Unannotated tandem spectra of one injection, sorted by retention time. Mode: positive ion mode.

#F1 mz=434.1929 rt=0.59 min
| mass/charge | Relative intensity |
| ---: | ---: |
| 128.095 | 16 |
| 129.135 | 9 |
| 160.072 | 15 |
| 169.099 | 18 |
| 230.123 | 10 |
| 243.053 | 9 |
| 249.171 | 9 |
| 271.112 | 9 |
| 276.076 | 10 |
| 277.080 | 9 |
| 291.017 | 10 |
| 323.152 | 13 |
| 335.850 | 9 |
| 350.177 | 10 |
| 374.156 | 9 |
| 394.175 | 9 |
| 432.080 | 9 |
| 434.191 | 100 |

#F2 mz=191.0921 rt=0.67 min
| mass/charge | Relative intensity |
| ---: | ---: |
| 121.029 | 10 |
| 123.960 | 8 |
| 127.075 | 7 |
| 148.078 | 14 |
| 158.001 | 8 |
| 159.068 | 10 |
| 160.079 | 100 |
| 161.075 | 7 |
| 165.124 | 12 |
| 166.983 | 8 |
| 167.977 | 9 |
| 169.048 | 7 |

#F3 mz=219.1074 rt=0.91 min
| mass/charge | Relative intensity |
| ---: | ---: |
| 101.939 | 12 |
| 125.986 | 8 |
| 131.038 | 11 |
| 136.930 | 5 |
| 174.088 | 8 |
| 175.121 | 12 |
| 176.110 | 6 |
| 183.077 | 11 |
| 184.092 | 9 |
| 194.943 | 7 |
| 201.005 | 9 |
| 209.059 | 6 |
| 217.044 | 5 |
| 217.104 | 100 |
| 219.107 | 98 |

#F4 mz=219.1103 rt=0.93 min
| mass/charge | Relative intensity |
| ---: | ---: |
| 83.089 | 7 |
| 124.073 | 7 |
| 177.014 | 12 |
| 182.006 | 14 |
| 194.942 | 7 |
| 196.001 | 12 |
| 201.124 | 8 |
| 202.095 | 12 |
| 217.075 | 18 |
| 217.103 | 100 |

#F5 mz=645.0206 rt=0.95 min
| mass/charge | Relative intensity |
| ---: | ---: |
| 90.976 | 32 |
| 217.102 | 30 |
| 231.087 | 35 |
| 276.080 | 52 |
| 382.921 | 42 |
| 407.035 | 29 |
| 479.881 | 39 |
| 482.916 | 56 |
| 505.652 | 47 |
| 515.119 | 42 |
| 534.953 | 33 |
| 540.043 | 53 |
| 552.806 | 39 |
| 559.003 | 52 |
| 605.799 | 41 |
| 626.372 | 44 |
| 642.017 | 32 |
| 645.015 | 100 |

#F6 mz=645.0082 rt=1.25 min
| mass/charge | Relative intensity |
| ---: | ---: |
| 111.041 | 66 |
| 157.019 | 69 |
| 200.138 | 86 |
| 243.157 | 71 |
| 328.113 | 63 |
| 333.086 | 60 |
| 351.011 | 71 |
| 362.944 | 66 |
| 364.889 | 69 |
| 416.909 | 97 |
| 438.059 | 54 |
| 470.120 | 51 |
| 501.803 | 100 |
| 531.073 | 57 |
| 547.152 | 46 |
| 558.051 | 63 |
| 571.011 | 51 |
| 622.009 | 69 |

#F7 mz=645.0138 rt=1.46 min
| mass/charge | Relative intensity |
| ---: | ---: |
| 181.895 | 39 |
| 222.887 | 61 |
| 256.913 | 39 |
| 259.954 | 44 |
| 311.010 | 42 |
| 327.086 | 40 |
| 350.954 | 55 |
| 440.818 | 39 |
| 440.980 | 47 |
| 455.042 | 37 |
| 461.024 | 39 |
| 535.808 | 60 |
| 575.908 | 42 |
| 580.536 | 37 |
| 596.164 | 45 |
| 601.216 | 58 |
| 608.579 | 37 |
| 645.010 | 100 |

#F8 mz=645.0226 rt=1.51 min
| mass/charge | Relative intensity |
| ---: | ---: |
| 142.084 | 54 |
| 169.864 | 48 |
| 231.169 | 52 |
| 240.991 | 60 |
| 260.933 | 48 |
| 327.961 | 65 |
| 404.800 | 44 |
| 407.089 | 56 |
| 433.227 | 48 |
| 445.215 | 52 |
| 506.993 | 73 |
| 507.925 | 83 |
| 526.066 | 58 |
| 540.767 | 48 |
| 553.006 | 48 |
| 582.292 | 83 |
| 618.864 | 46 |
| 645.018 | 100 |

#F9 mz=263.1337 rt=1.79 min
| mass/charge | Relative intensity |
| ---: | ---: |
| 180.938 | 2 |
| 201.026 | 3 |
| 236.807 | 3 |
| 238.947 | 2 |
| 261.132 | 100 |
| 263.136 | 34 |

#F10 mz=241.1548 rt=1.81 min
| mass/charge | Relative intensity |
| ---: | ---: |
| 89.060 | 100 |
| 90.061 | 23 |
| 108.077 | 4 |
| 133.086 | 35 |
| 134.091 | 63 |
| 135.086 | 6 |
| 151.098 | 11 |
| 152.102 | 4 |
| 164.923 | 3 |
| 177.062 | 4 |
| 177.116 | 4 |
| 179.927 | 5 |
| 194.140 | 7 |
| 196.126 | 7 |
| 203.020 | 5 |
| 222.117 | 6 |
| 239.147 | 17 |

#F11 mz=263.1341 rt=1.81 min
| mass/charge | Relative intensity |
| ---: | ---: |
| 195.069 | 2 |
| 261.131 | 100 |

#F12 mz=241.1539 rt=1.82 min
| mass/charge | Relative intensity |
| ---: | ---: |
| 89.034 | 15 |
| 89.061 | 85 |
| 90.064 | 36 |
| 107.073 | 11 |
| 127.005 | 7 |
| 133.086 | 65 |
| 134.088 | 100 |
| 135.093 | 5 |
| 166.082 | 12 |
| 171.015 | 6 |
| 177.113 | 8 |
| 178.115 | 38 |
| 178.947 | 5 |
| 194.137 | 9 |
| 205.052 | 10 |
| 238.901 | 7 |
| 239.147 | 22 |

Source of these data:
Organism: Homo sapiens
Instrument: maXis
Study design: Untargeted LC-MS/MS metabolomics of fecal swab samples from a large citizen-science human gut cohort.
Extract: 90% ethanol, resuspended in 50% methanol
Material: feces
Dataset: AmericanGut3K dataset
Keywords: Fecal
